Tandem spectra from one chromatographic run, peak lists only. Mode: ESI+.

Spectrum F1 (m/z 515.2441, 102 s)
86.0574/313
86.0939/176
89.0775/112
102.0568/121
110.0736/190
155.0838/254
159.0798/140
171.0755/104
181.0664/100
181.0978/119
186.1239/309
187.1089/145
189.1335/104
195.0773/159
204.0985/119
205.0829/188
226.1152/104
235.1397/104
245.1213/207
284.1406/157
286.1440/124
298.1094/102
302.1357/1000
303.1429/214
336.3940/107
348.2968/102
351.1964/116
377.6913/116
378.1253/102
391.9774/145
398.8698/116
400.2214/109
483.2536/124
498.1987/135
501.9351/109
513.2595/138

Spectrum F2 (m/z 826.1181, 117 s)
188.0708/375
189.0749/46
205.0979/114
622.0275/1000
623.0310/165

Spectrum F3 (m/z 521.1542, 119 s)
102.0550/167
144.9626/112
146.0270/1000
148.0201/93
148.0637/125
151.0884/93
155.0801/84
166.1019/98
188.0722/207
203.0730/84
205.0945/91
212.1310/84
215.1039/101
215.1372/101
217.0648/562
218.0692/96
219.0573/103
226.0950/76
227.1570/91
241.0815/222
243.0547/86
244.1303/305
245.0591/242
259.0910/399
277.1013/115
291.1769/96
298.1386/167
301.0504/79
308.1263/76
345.0374/77
352.0948/77
400.2134/80
429.2742/76
435.2245/196
465.2117/83
516.2673/80

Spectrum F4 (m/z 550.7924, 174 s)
116.0711/43
133.0616/70
136.0754/198
155.0819/140
183.1512/119
213.0870/118
217.1333/104
230.1138/1000
231.1169/149
235.1448/163
240.1717/32
245.1284/110
246.1325/33
252.1356/81
263.1386/94
337.2239/328
338.2309/65
365.2185/245
366.2203/46
399.2001/84

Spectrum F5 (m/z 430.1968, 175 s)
86.0958/88
110.0723/66
169.1321/86
183.1533/53
188.0709/75
195.0788/73
199.1818/95
219.1335/57
219.1562/57
244.1286/80
261.1360/79
270.1270/132
287.1577/70
303.1659/48
310.1592/546
310.6621/150
311.1773/66
316.1396/242
318.1790/63
325.1299/56
330.1407/212
335.1571/47
341.1749/53
342.6694/69
365.1844/55
371.6597/61
372.1628/48
380.6634/1000
381.1667/702
381.6684/360
407.1948/109
409.2058/51
423.1987/192
430.1974/885

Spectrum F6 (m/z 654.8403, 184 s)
86.0964/867
129.0992/528
136.0770/482
147.0825/313
173.1249/518
183.0832/297
212.1073/318
213.1584/497
216.1215/984
243.1331/467
244.1272/841
251.1714/328
278.1562/446
284.1323/359
297.1836/482
307.1649/646
325.1738/574
326.1839/528
331.2860/308
344.1915/364
404.1640/308
412.3041/374
413.4994/302
474.2403/354
474.7493/615
475.2410/354
475.7481/308
511.2433/359
549.7588/349
577.2895/482
608.0284/302
612.8140/502
613.3094/964
618.8387/318
627.8245/1000
650.0966/354

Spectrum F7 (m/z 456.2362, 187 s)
119.0448/35
120.0757/48
136.0761/1000
137.0791/107
169.0957/41
217.1377/125
219.1521/35
227.1003/58
229.1552/69
235.1443/261
247.1451/32
263.1414/64
292.1276/94
325.1689/43
362.1656/47
365.6726/50
383.2243/40
405.2173/89
439.1975/96
440.1928/32

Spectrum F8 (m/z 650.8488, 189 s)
120.0805/75
173.1277/97
201.1234/175
202.1269/58
211.1487/45
212.1061/58
213.0950/47
213.1228/43
217.1345/85
230.1122/1000
231.1115/87
244.1267/96
245.1305/36
252.1332/52
261.1278/45
300.1924/272
326.1529/51
337.2278/140
358.1819/43
360.1876/44
365.1582/36
365.2153/85
419.2205/49
431.2277/64
456.2039/36
463.2469/54
534.7336/41
566.3048/61
581.3531/44
585.3111/41
594.3193/155
595.3265/141
609.3372/60
610.3602/41
615.2609/51
642.9865/53

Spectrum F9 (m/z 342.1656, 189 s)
86.0942/112
91.0566/380
116.0662/136
119.0477/217
129.1037/125
136.0746/1000
258.0917/116
266.1151/121
267.1071/286
268.1002/112
271.1348/128
283.9208/116
289.0858/134
289.1275/161
291.1196/154
297.1213/121
298.1361/208
310.1530/564
319.1507/161
325.1464/145
333.1554/273
335.1295/112
336.9180/128
338.1549/168
338.6612/145

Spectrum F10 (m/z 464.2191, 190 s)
86.0965/192
101.0990/133
114.0675/125
129.1013/141
136.0838/184
159.0950/143
180.1032/113
184.0737/118
205.0939/220
211.1016/118
225.1226/128
244.8216/115
259.1121/125
269.1260/202
281.1270/113
285.0845/113
319.1747/115
334.3659/123
335.1518/202
354.1413/113
358.1415/174
380.1673/125
389.8953/118
393.1315/113
394.4583/135
402.6963/110
407.6792/1000
408.1751/977
408.6669/228
415.1758/146
418.6732/130
429.0063/118
442.2419/146
446.1773/128
464.2167/721

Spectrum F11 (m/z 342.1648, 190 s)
86.0957/164
91.0589/215
107.0502/263
120.0525/123
136.0756/1000
151.0751/116
223.0976/116
254.2427/152
256.0607/128
270.0005/142
271.1291/242
274.0951/140
276.1387/167
289.1269/242
300.1337/135
301.1435/461
304.1374/162
310.1519/592
311.1529/210
316.1545/271
316.1906/142
318.1488/140
319.1589/234
320.1742/128
330.1159/123
338.1565/297

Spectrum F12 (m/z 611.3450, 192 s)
86.0958/127
129.1035/91
154.0858/53
168.1360/60
171.1152/86
183.1131/53
197.1282/156
208.1121/54
215.1461/76
227.1015/70
229.1604/158
230.1136/118
245.1143/1000
246.1129/77
252.1313/73
296.1975/129
342.1768/118
352.1623/54
355.1557/88
392.1427/58
393.2497/61
395.2668/187
419.2139/76
419.9790/79
429.2232/68
455.2679/243
474.7501/58
486.2670/68
492.3275/56
497.2791/60
506.9617/56
512.7466/121
578.2975/54
583.3249/122
584.3187/132
608.8232/117

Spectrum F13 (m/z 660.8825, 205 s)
86.0975/49
101.0701/57
120.0776/51
169.1339/48
197.1305/212
199.1089/186
205.1309/58
227.1011/480
229.1213/110
242.1490/77
245.1284/42
247.1227/82
295.1853/51
296.2000/261
297.2000/58
298.1967/59
326.1698/89
327.1795/82
338.1312/57
342.1841/126
343.1828/69
344.1822/1000
345.1859/123
355.0423/91
361.1811/54
367.2739/66
395.2630/140
397.2834/45
427.2597/58
455.2040/53
455.2647/95
472.2781/77
492.3155/46
555.3307/46
583.3223/254
584.3293/135

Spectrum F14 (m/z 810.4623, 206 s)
129.1023/52
200.1381/36
217.1165/47
263.1386/132
264.1434/35
360.1918/1000
361.1912/147
459.2637/40
467.2771/32
516.8055/54
644.0016/37
678.3110/35

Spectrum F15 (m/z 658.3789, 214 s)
110.0702/106
161.0956/101
198.1267/126
227.1021/104
229.1207/159
245.1148/1000
246.1082/101
290.1718/119
299.1736/121
316.6792/111
322.1731/124
332.1327/101
342.1801/207
376.2314/141
395.2042/106
403.2330/129
409.8670/116
421.2733/141
426.2325/174
455.2639/184
474.2816/121
475.7618/114
480.8300/184
491.7485/104
538.3339/149
541.2718/157
544.2196/126
577.6663/116
583.3254/222
590.2316/119
608.2241/126
612.3080/114
620.3564/146
627.2383/126
650.3726/154
651.5729/139

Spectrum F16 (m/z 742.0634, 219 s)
86.0948/85
129.0997/98
142.1010/116
155.1167/262
166.0372/114
173.1237/96
183.1128/125
197.1276/119
200.1388/1000
203.0975/83
211.1452/145
217.0770/85
227.1016/309
228.1116/92
228.1366/226
325.1884/90
450.8699/92
476.5700/103
541.3044/83
583.1406/112
583.3228/89
589.5164/96
609.8029/85
634.0099/139
649.2239/87
660.3518/94
666.0241/566
666.3556/624
666.6877/92
667.0239/250
668.0236/201
668.3648/83
707.0657/85
709.3062/83
733.8918/90

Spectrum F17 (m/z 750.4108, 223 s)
86.0974/413
129.0938/116
155.1144/213
169.1028/174
183.1490/210
197.1306/179
200.1389/292
203.1088/150
204.9144/118
228.1400/188
229.1408/126
245.1132/1000
288.9343/116
300.1229/123
309.1698/135
358.2149/162
365.2254/128
366.1784/118
372.1775/135
372.2443/121
455.2587/186
509.2970/176
517.8295/198
539.9983/128
567.2928/133
583.3185/266
585.8657/145
602.0192/128
608.8517/118
621.8286/123
622.0118/121
628.3486/128
638.3478/246
664.2511/200
673.6705/128
705.9927/118

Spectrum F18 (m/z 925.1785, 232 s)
84.0464/91
101.0706/133
147.0797/108
183.1504/91
185.0924/80
186.0962/123
227.0997/115
308.1974/83
313.1976/118
315.2091/78
342.1812/81
344.1835/1000
345.1900/169
425.7739/81
427.2359/78
455.2696/344
470.2402/86
472.2552/86
514.2882/78
545.2451/86
548.1287/101
583.3359/95
584.3191/181
638.3550/113
639.3489/115
644.0065/98
682.3650/80
700.3571/81
725.8782/81
729.3661/146
780.3914/126
807.8463/110
837.5410/111
854.7593/123
866.5789/83
922.2956/83

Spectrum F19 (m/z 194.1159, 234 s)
79.0546/44
82.9364/75
89.0373/40
92.0588/39
98.0616/50
103.0557/63
106.0761/40
107.0494/378
108.0531/132
108.9947/49
120.9279/43
124.1148/45
135.0444/1000
136.0466/43
136.1063/49
146.9683/36
147.0966/61
149.1084/44
154.0793/88
154.9402/50
154.9988/48
161.9581/45
180.9323/51
182.0727/50
194.1129/55

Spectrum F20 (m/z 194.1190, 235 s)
80.9933/42
84.9616/39
93.0566/49
105.0735/44
107.0479/176
116.9912/38
122.0845/39
134.9253/49
135.0445/1000
136.0484/48
138.0449/56
149.9993/37
154.0726/36
154.9436/48
161.9049/45
163.0385/30
194.1213/146

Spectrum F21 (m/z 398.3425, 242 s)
83.0222/57
98.0964/86
115.9574/108
129.9830/57
145.9638/106
162.9170/76
180.9279/80
195.1133/70
199.0740/61
206.9310/70
207.0835/86
219.1104/48
221.9309/53
233.9371/65
242.1839/80
244.9722/80
251.0772/67
251.1150/57
265.1036/63
271.2090/70
292.0187/72
306.8913/80
318.1207/61
332.9151/72
338.9232/93
340.1870/53
398.3405/1000

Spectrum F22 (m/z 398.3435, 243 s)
98.1024/84
99.0596/106
111.0814/82
128.9539/86
133.9762/106
148.0005/57
157.9638/59
173.9003/91
175.1134/86
185.1140/77
194.9376/86
204.8904/68
210.0157/79
211.9127/68
222.0959/72
231.0826/102
232.9783/45
247.0589/48
247.9789/55
248.9278/89
255.2102/48
261.9574/68
263.9411/97
276.8844/88
298.7398/81
307.0187/64
310.8920/75
328.8675/57
328.8998/45
331.2117/79
337.1882/95
347.0119/109
354.1860/82
356.1267/68
370.8591/70
398.3448/1000

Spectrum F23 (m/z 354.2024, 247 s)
81.0692/75
116.0027/84
124.9291/58
134.9948/60
158.9303/85
160.0820/73
173.0220/63
200.9480/66
201.0446/64
217.1586/115
218.1615/60
226.9219/60
227.1418/37
228.9262/57
233.1899/1000
234.1884/126
235.1878/40
250.9521/61
251.8996/60
256.8939/73
287.9793/88
289.1067/45
305.8799/69
310.8867/31
327.9953/60

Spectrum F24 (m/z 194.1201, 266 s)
77.0373/64
95.0868/92
105.0725/54
107.0495/1000
113.9411/50
135.0452/929
136.0498/289
138.0532/68
144.0884/35
146.9899/50
148.9561/61
151.0405/68
153.0248/83
159.0115/45
162.0287/87
163.1144/123
167.0605/66
170.9649/71
172.9558/57

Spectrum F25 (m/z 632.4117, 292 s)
245.1547/32
337.2510/41
355.2636/1000
356.2664/242
357.2718/36
373.2734/202
374.2791/60
431.2767/139
432.2842/41
447.2415/165
448.2479/40
465.2530/294
466.2557/99
483.2627/87

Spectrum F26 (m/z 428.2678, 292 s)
159.1156/31
245.1525/35
337.2554/40
355.2630/1000
356.2675/244
357.2706/44
373.2751/47
411.2213/63

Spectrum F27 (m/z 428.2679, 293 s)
159.1175/37
199.1489/31
213.1622/55
245.1549/84
259.1697/33
337.2499/44
355.2638/1000
356.2669/308
357.2717/47
373.2736/62
411.2234/46

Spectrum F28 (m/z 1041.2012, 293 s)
355.2642/299
356.2675/99
373.2736/602
374.2761/154
391.2842/69
428.7716/40
437.2700/72
437.7805/30
614.4028/41
614.9011/32
623.4027/148
623.9134/155
624.4180/59
632.4125/1000
632.9141/769
633.4137/307
633.9172/89
634.4197/52
634.9081/42
799.5669/43
817.5799/265
818.5823/114
819.5837/53
836.5530/40
837.0599/74
837.5138/52
838.0602/40
855.5283/659
856.5364/283
857.5248/74

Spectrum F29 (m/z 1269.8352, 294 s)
453.2591/119
454.2612/45
856.5345/37
857.5287/34
861.5477/1000
862.5513/511
863.5515/150
864.5577/43
879.5585/42

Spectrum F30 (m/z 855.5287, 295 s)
84.0456/67
186.1215/41
239.1264/40
272.1593/41
296.1233/49
355.2643/128
403.1661/52
431.2744/220
432.2805/110
444.2574/62
447.2480/500
448.0944/57
448.2450/127
448.5012/44
449.2411/50
453.2608/269
454.2719/50
465.1880/41
465.2532/902
466.2559/195
469.2349/44
472.2202/54
483.2603/252
484.2713/143
583.2137/49
624.3587/45
642.3684/84
642.4047/65
642.8781/72
651.3824/152
651.8854/150
652.3924/64
653.3740/51
660.3696/61
766.3710/51
855.5282/1000

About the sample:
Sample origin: Cutibacterium acnes
Instrument: maXis
Preparation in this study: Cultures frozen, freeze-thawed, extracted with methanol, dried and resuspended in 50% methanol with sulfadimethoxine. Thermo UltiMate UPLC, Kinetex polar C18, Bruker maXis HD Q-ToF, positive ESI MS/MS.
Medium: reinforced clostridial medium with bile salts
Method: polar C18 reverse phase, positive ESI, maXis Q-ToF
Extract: methanol
Strain: Propionibacterium acnes HL005PA2
Material: bacterial culture
Time: 72 h anaerobic incubation
Dataset: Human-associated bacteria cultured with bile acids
